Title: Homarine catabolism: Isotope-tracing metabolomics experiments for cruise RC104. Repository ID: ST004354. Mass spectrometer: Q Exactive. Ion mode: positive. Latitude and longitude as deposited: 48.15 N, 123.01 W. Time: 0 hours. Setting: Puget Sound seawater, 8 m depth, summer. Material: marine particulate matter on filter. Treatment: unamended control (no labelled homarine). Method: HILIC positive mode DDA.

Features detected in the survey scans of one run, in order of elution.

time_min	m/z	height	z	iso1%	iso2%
18.38	374.962	6.4e3	-	-	-
18.40	219.989	2.9e4	-	-	-
18.40	308.990	7.2e3	-	-	-
18.42	95.086	1.1e4	-	-	-
18.42	252.144	8.4e3	-	-	-
18.42	503.911	7.9e3	-	-	-
18.42	663.861	6.1e3	-	-	-
18.42	172.097	5.8e3	-	-	-
18.42	198.128	5.8e3	-	-	-
18.45	77.039	1.2e4	-	-	-
18.45	186.036	8.1e3	-	-	-
18.45	180.997	8.0e3	-	-	-
18.45	512.894	7.3e3	-	-	-
18.45	112.076	6.8e3	-	-	-
18.45	243.206	6.3e3	-	-	-
18.47	230.084	6.1e3	-	-	-
18.47	240.142	6.1e3	-	-	-
18.50	156.982	1.7e4	-	-	-
18.50	279.159	1.3e4	-	-	-
18.50	229.199	8.6e3	-	-	-
18.50	243.016	7.2e3	-	-	-
18.50	495.883	6.2e3	-	-	-
18.50	324.217	6.1e3	-	-	-
18.52	438.997	8.8e3	-	-	-
18.52	142.996	6.7e3	-	-	-
18.52	104.908	5.8e3	-	-	-
18.55	119.040	4.1e4	-	-	-
18.55	355.368	7.7e3	-	-	-
18.55	295.978	7.4e3	-	-	-
18.55	123.015	6.5e3	-	-	-
18.57	383.399	2.5e4	-	-	-
18.57	99.092	7.1e3	-	-	-
18.57	244.191	6.8e3	-	-	-
18.59	497.918	7.5e3	-	-	-
18.59	358.201	6.9e3	-	-	-
18.59	647.883	6.2e3	-	-	-
18.59	374.962	6.1e3	-	-	-
18.62	130.086	2.6e4	-	-	-
18.62	412.947	1.4e4	-	-	-
18.62	164.033	6.9e3	-	-	-
18.62	144.043	6.4e3	-	-	-
18.62	158.096	6.0e3	-	-	-
18.64	156.982	1.4e4	-	-	-
18.64	149.117	6.4e3	-	-	-
18.64	539.872	6.2e3	-	-	-
18.64	201.001	6.0e3	-	-	-
18.64	274.998	5.9e3	-	-	-
18.67	187.126	6.0e3	-	-	-
18.67	558.917	5.8e3	-	-	-
18.69	498.914	6.0e3	-	-	-
18.71	165.064	3.3e4	-	-	-
18.71	221.987	1.0e4	-	-	-
18.71	229.950	9.6e3	-	-	-
18.71	162.128	7.5e3	-	-	-
18.71	158.986	6.2e3	-	-	-
18.74	368.957	9.5e3	-	-	-
18.74	122.688	8.2e3	-	-	-
18.74	115.059	7.9e3	-	-	-
18.74	319.114	7.7e3	-	-	-
18.74	134.096	7.0e3	-	-	-
18.74	89.080	6.3e3	-	-	-
18.76	84.081	2.7e4	-	-	-
18.76	128.071	1.2e4	-	-	-
18.76	344.955	6.2e3	-	-	-
18.79	290.269	6.9e3	-	-	-
18.79	308.957	6.3e3	-	-	-
18.81	156.982	1.8e4	-	-	-
18.81	242.995	7.1e3	-	-	-
18.81	495.882	6.9e3	-	-	-
18.83	436.341	6.5e3	-	-	-
18.86	255.097	1.0e4	-	-	-
18.86	180.073	6.6e3	-	-	-
18.88	512.895	7.1e3	-	-	-
18.88	88.022	5.8e3	-	-	-
18.91	302.925	1.0e4	-	-	-
18.91	155.106	6.8e3	-	-	-
18.91	260.997	6.5e3	-	-	-
18.91	152.128	6.3e3	-	-	-
18.91	304.960	6.2e3	-	-	-
18.91	202.918	6.0e3	-	-	-
18.93	245.968	9.3e3	-	-	-
18.93	191.957	6.4e3	-	-	-
18.95	241.982	7.5e3	-	-	-
18.98	416.978	7.3e3	-	-	-
18.98	451.893	6.8e3	-	-	-
18.98	158.986	5.8e3	-	-	-
19.00	165.064	2.9e4	-	-	-
19.00	255.962	1.1e4	-	-	-
19.00	257.986	8.1e3	-	-	-
19.00	175.123	7.8e3	-	-	-
19.00	107.086	6.2e3	-	-	-
19.03	156.982	1.7e4	-	-	-
19.03	186.185	9.8e3	-	-	-
19.03	187.126	8.2e3	-	-	-
19.03	102.067	6.6e3	-	-	-
19.05	178.123	8.1e3	-	-	-
19.05	112.076	5.9e3	-	-	-
19.08	142.048	1.4e4	-	-	-
19.08	254.965	1.0e4	-	-	-
19.08	329.964	8.1e3	-	-	-
